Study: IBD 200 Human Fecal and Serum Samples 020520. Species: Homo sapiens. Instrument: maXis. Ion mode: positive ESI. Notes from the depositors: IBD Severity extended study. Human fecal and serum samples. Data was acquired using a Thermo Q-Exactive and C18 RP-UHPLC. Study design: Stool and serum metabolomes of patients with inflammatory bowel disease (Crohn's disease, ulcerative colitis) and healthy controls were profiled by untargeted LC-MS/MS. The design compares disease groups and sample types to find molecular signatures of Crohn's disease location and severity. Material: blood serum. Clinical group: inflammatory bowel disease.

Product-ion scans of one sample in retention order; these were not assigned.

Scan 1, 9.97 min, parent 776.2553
223.0626|0.32
281.0523|0.31
299.0620|0.24
355.0709|1.00
356.0707|0.45
357.0674|0.30
371.1011|0.64
372.1004|0.21
373.0967|0.25
429.0873|0.26

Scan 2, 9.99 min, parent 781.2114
184.0742|0.35
223.0647|0.35
355.0695|0.77
356.0724|1.00
357.0689|0.72
359.0278|0.45
371.1022|0.55
372.0997|0.32
431.0833|0.28
447.1195|0.28

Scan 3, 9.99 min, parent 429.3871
149.0982|0.13
163.1107|0.18
164.1166|0.08
165.0910|1.00
166.0943|0.11
173.1330|0.06
177.0922|0.16
191.1078|0.13
205.1218|0.09
427.2976|0.09

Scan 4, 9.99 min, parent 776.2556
223.0629|0.28
281.0473|0.28
297.0817|0.23
299.0632|0.28
341.0144|0.22
355.0697|1.00
356.0725|0.31
359.0288|0.22
371.1009|0.64
429.0889|0.43

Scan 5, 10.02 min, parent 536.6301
253.1036|0.29
277.1377|0.26
281.2943|0.41
282.2778|1.00
284.3330|0.54
331.2587|0.29
363.1467|0.34
363.1724|0.39
375.2124|0.26
497.2610|0.33

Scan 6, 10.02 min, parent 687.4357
184.0743|0.11
209.0779|0.11
213.1474|0.10
251.1326|0.10
271.1099|0.09
284.8089|0.11
352.7404|0.09
387.1701|0.10
447.3948|0.12
685.4307|1.00

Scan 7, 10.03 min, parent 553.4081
263.1979|0.04
298.3477|0.03
313.1812|0.37
314.1819|0.05
550.6266|1.00
551.6281|0.48

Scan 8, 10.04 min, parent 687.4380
73.0459|0.12
80.9484|0.11
181.9522|0.16
209.0770|0.14
323.1432|0.18
351.2023|0.11
601.4708|0.10
685.3509|0.23
685.4409|1.00

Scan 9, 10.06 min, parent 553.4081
123.0404|0.03
217.1227|0.02
263.1958|0.08
312.1743|0.04
313.1801|1.00
314.1832|0.10
315.1772|0.06
550.6266|0.88
551.3574|0.03
551.6301|0.46

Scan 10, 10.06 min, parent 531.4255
71.0869|0.06
73.0293|0.06
83.0890|0.03
85.1019|0.10
105.0008|1.00
113.1314|0.04
123.0094|0.05
345.2133|0.05
346.2137|0.04
529.4522|0.09

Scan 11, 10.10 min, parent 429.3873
135.0799|0.10
137.0950|0.10
149.0963|0.16
163.1112|0.13
165.0911|1.00
166.0946|0.10
177.0907|0.19
191.1062|0.15
205.1226|0.16
219.1396|0.11

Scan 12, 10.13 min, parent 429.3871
137.0965|0.09
149.0952|0.17
163.1122|0.17
165.0911|1.00
166.0943|0.13
167.0706|0.05
177.0911|0.20
191.1070|0.20
205.1216|0.12
219.1384|0.08

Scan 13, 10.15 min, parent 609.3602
80.9510|0.42
237.1062|0.48
255.2305|0.42
295.1126|0.39
324.1462|0.40
439.2314|0.39
553.4520|0.39
606.4403|0.50
607.3239|1.00
607.3771|0.59

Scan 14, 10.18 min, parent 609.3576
124.0860|0.76
191.0664|0.58
239.0975|0.46
251.0870|0.49
315.1444|0.50
321.3119|0.46
606.4601|0.93
607.3110|1.00

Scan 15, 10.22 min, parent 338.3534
69.0696|0.63
81.0700|0.50
83.0856|1.00
95.0853|0.63
97.0654|0.45
97.1011|0.59
100.0752|0.53
107.0852|0.48
121.1016|0.59
135.1169|0.56

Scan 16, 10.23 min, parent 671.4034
184.0771|0.43
194.9958|0.18
321.3162|0.23
338.3415|0.27
339.2268|0.53
385.1833|0.14
399.2102|0.16
401.1845|0.18
507.4181|0.69
669.5165|1.00

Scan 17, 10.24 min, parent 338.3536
69.0703|0.76
81.0697|0.49
83.0852|1.00
93.0695|0.47
95.0857|0.52
97.1016|0.56
100.0755|0.41
111.0801|0.47
121.1011|0.50
135.1166|0.43

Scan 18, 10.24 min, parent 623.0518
333.9507|0.08
393.9677|0.18
413.9778|0.11
415.9720|0.07
455.9881|0.19
475.9941|0.15
477.9872|0.31
540.0039|1.00
541.0064|0.12
558.0165|0.32

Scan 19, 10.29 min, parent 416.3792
122.0733|0.04
123.0802|0.07
135.0803|0.04
145.1010|0.03
150.0675|0.22
151.0763|1.00
152.0807|0.11
163.0732|0.05
191.1059|0.18
205.1218|0.05

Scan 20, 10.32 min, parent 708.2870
123.0417|0.06
267.1234|0.04
651.2043|0.05
653.1979|0.06
654.1984|0.05
667.2339|1.00
668.2365|0.42
669.2327|0.66
670.2372|0.11
671.2301|0.07

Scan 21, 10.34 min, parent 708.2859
551.3298|0.07
607.3908|0.05
667.2361|1.00
668.2378|0.20
669.2287|0.53
670.2394|0.19
671.2226|0.05
685.2425|0.05
705.4706|0.14
706.4702|0.12

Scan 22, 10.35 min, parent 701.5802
86.0955|0.06
184.0738|1.00
185.0743|0.13
262.2551|0.05
355.0712|0.09
360.0273|0.05
495.2622|0.11
551.3336|0.11
663.4591|0.06
699.4086|0.40

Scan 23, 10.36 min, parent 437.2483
124.0856|0.44
177.0874|0.56
181.0827|1.00
193.0829|0.44
202.2192|0.39
209.0773|0.39
235.0927|0.42
253.1034|0.39
307.1534|0.40
435.2313|0.78

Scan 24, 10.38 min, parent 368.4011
81.0702|0.28
88.0758|1.00
97.1010|0.30
102.0922|0.57
116.1117|0.25
144.1367|0.34
179.0669|0.26
183.0643|0.21
237.1097|0.21
256.2584|0.20

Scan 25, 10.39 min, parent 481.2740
124.0885|0.70
179.0666|0.84
205.0804|0.49
249.1117|0.49
251.1283|0.54
295.1555|0.45
333.1219|0.52
447.2004|0.47
479.2550|0.80
479.2812|1.00

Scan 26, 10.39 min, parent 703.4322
184.0725|1.00
355.0686|0.11
483.2217|0.08
645.3685|0.08
671.3836|0.50
672.3778|0.15
673.3855|0.08
685.3873|0.12
701.4083|0.11
701.5716|0.14

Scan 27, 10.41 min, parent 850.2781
223.0648|0.22
299.0632|0.22
355.0692|1.00
356.0699|0.37
371.0997|0.57
372.1020|0.20
373.0993|0.19
429.0870|0.33
430.0856|0.16
445.1192|0.25

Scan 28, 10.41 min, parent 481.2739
109.1049|0.73
122.0999|0.52
124.0862|0.90
193.0855|0.48
221.1182|0.62
237.1109|1.00
249.1124|0.57
282.2772|0.58
394.1674|0.47
479.2299|0.97

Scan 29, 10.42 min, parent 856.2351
223.0633|0.21
299.0634|0.21
355.0710|0.74
356.0688|0.64
357.0659|1.00
358.0685|0.30
371.0989|0.45
372.1045|0.46
373.1007|0.43
429.0891|0.24

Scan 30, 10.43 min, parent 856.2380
281.0493|0.26
355.0692|1.00
356.0704|0.65
357.0705|0.46
358.0656|0.22
371.1035|0.40
372.1024|0.35
373.0967|0.65
430.0900|0.22
431.0866|0.43

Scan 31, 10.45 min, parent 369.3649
81.0696|0.31
93.0717|0.32
95.0855|0.29
105.0687|0.28
107.0852|0.32
109.1007|0.34
119.0863|0.28
135.1163|0.40
147.1172|1.00
161.1336|0.29

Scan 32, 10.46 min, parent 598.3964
111.1165|0.07
123.0416|0.08
124.0871|1.00
125.0866|0.09
178.9979|0.09
197.0147|0.09
213.0064|0.10
229.0067|0.09
267.0928|0.07
363.1705|0.07

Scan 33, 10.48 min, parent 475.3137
121.0100|0.06
153.0018|0.07
251.0468|1.00
252.0542|0.22
295.1473|0.06
307.1096|0.95
308.1154|0.22
363.1718|0.48
364.1726|0.14
473.3379|0.16

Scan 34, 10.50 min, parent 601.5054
124.0868|0.55
179.0018|1.00
180.9810|0.27
194.9961|0.65
197.0099|0.35
213.0052|0.39
214.9860|0.28
263.0949|0.30
267.0891|0.29
281.1051|0.36

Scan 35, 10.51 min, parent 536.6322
223.0651|0.17
251.0471|0.42
266.9966|0.28
282.2769|0.46
285.0072|0.20
307.1101|0.75
355.0749|0.35
363.1712|1.00
419.2318|0.14
533.3723|0.16

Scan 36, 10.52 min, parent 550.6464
83.0877|0.74
95.0825|0.84
97.0998|0.81
123.0396|0.62
123.1190|0.90
125.0963|0.64
179.0710|0.78
251.0857|0.61
298.3472|1.00
547.3471|0.74

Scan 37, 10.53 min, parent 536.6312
73.0471|0.17
223.0559|0.16
251.0523|0.31
282.2785|0.59
299.3068|0.14
307.1082|0.58
355.0619|0.19
363.1704|1.00
364.1756|0.30
497.2780|0.14

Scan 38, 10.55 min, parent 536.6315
281.2963|0.23
282.2791|1.00
283.2841|0.31
307.1105|0.40
363.1684|0.22
365.1933|0.18
369.1682|0.18
419.2387|0.20
497.2712|0.35
533.3792|0.36

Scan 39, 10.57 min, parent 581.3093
123.0806|0.03
165.0928|0.03
186.0638|0.11
209.0779|0.03
251.1252|0.04
319.1522|0.03
452.3598|1.00
453.3651|0.28
454.3668|0.04
525.2796|0.03

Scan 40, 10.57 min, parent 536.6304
251.0468|0.36
281.2920|0.16
282.2792|1.00
283.2798|0.21
299.3088|0.23
335.1855|0.15
363.1687|0.59
421.2440|0.15
479.2415|0.13
497.2750|0.22

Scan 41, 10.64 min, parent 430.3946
81.0714|0.08
109.1014|0.10
135.0797|0.07
163.1110|0.10
164.0832|0.35
165.0901|1.00
166.0941|0.19
167.0691|0.12
177.0919|0.13
191.1025|0.17

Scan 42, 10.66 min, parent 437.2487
113.0592|0.53
123.0412|1.00
124.0849|0.40
181.0840|0.68
207.0679|0.33
223.0948|0.43
269.1371|0.44
277.1409|0.44
377.2251|0.66
435.2232|0.75

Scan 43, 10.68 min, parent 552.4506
119.0859|0.07
123.0411|0.04
133.1005|0.05
145.1002|0.04
161.1348|0.03
173.1306|0.06
195.1163|0.03
197.1312|0.04
209.1299|0.05
550.6282|1.00

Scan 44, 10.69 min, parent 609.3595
123.0428|0.36
125.0217|0.39
277.1422|0.41
307.1455|0.34
352.1770|0.30
607.3353|1.00

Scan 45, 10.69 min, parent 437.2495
111.0790|0.40
124.0858|0.41
165.0519|0.43
209.0753|0.34
223.0948|0.38
277.1446|0.45
321.2014|0.38
363.1643|0.40
375.2095|0.35
435.2109|1.00

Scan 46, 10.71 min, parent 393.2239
134.0953|0.23
137.0582|0.28
209.0813|0.27
251.1219|0.21
263.1202|0.24
391.2050|1.00

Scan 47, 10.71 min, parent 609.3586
124.0892|0.34
137.0555|0.42
237.1161|0.35
261.2239|0.35
263.1979|0.33
285.0168|0.50
355.0670|0.40
421.2712|0.34
607.3211|1.00
607.5136|0.40

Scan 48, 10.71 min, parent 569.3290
123.0422|0.86
191.1446|0.37
205.0825|0.40
267.1534|0.41
284.2961|0.65
311.3103|0.79
323.1463|0.47
327.1369|0.47
566.6175|0.79
567.3026|1.00

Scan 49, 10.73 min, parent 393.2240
237.1041|0.34
303.2351|0.22
333.1975|0.19
391.2086|1.00

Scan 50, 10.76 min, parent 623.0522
393.9695|0.32
413.9762|0.12
415.9710|0.16
455.9826|0.19
457.9818|0.10
475.9947|0.14
477.9862|0.42
540.0038|1.00
541.0076|0.12
558.0127|0.29

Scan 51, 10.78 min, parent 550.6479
119.0904|0.70
235.1306|0.85
237.1069|0.91
249.1080|0.98
298.3472|0.74
319.2269|0.72
363.2111|1.00
385.1882|0.69

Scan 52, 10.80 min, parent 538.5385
236.2354|0.10
252.2677|0.12
264.2666|1.00
265.2710|0.19
282.2796|0.29
283.2810|0.08
284.2947|0.04
391.2130|0.03
481.2675|0.04
536.6094|0.92

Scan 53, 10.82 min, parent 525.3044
195.0727|0.16
255.1183|0.17
279.1260|0.24
463.2732|0.17
465.0471|0.16
505.2999|0.20
522.5954|1.00
523.2686|0.72
523.5989|0.41

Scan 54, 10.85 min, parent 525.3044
123.0416|0.33
195.0982|0.27
197.0757|0.14
235.1293|0.16
237.1207|0.15
295.1459|0.14
323.1066|0.13
522.5939|1.00
523.2620|0.50
523.6046|0.43

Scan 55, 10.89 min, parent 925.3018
341.0182|0.23
355.0688|0.93
356.0711|0.28
357.0701|0.19
371.0980|1.00
372.0995|0.33
373.0935|0.18
429.0851|0.58
431.0823|0.20
445.1210|0.34

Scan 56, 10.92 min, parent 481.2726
193.0821|0.38
235.1269|0.56
237.1082|1.00
249.1086|0.42
335.1781|0.39
363.1795|0.33
393.2653|0.33
421.2065|0.50
423.2044|0.36
479.2311|0.66

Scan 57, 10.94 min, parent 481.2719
175.0319|0.48
179.0712|0.44
209.1161|0.40
235.1316|0.52
237.1098|0.59
253.1354|0.42
309.1557|0.39
421.1448|0.39
479.2421|1.00
479.3018|0.36

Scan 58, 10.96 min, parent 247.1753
107.0587|0.05
124.0856|1.00
125.0899|0.11
148.0891|0.14
165.1137|0.14

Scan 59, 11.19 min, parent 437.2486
75.0246|0.34
80.9489|0.46
123.0396|0.39
179.0692|0.47
181.0848|0.50
237.1015|0.33
267.1247|0.33
379.1680|0.49
435.2097|1.00

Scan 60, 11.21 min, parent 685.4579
295.1442|0.67
311.1538|1.00
381.1770|0.55
553.3536|0.60
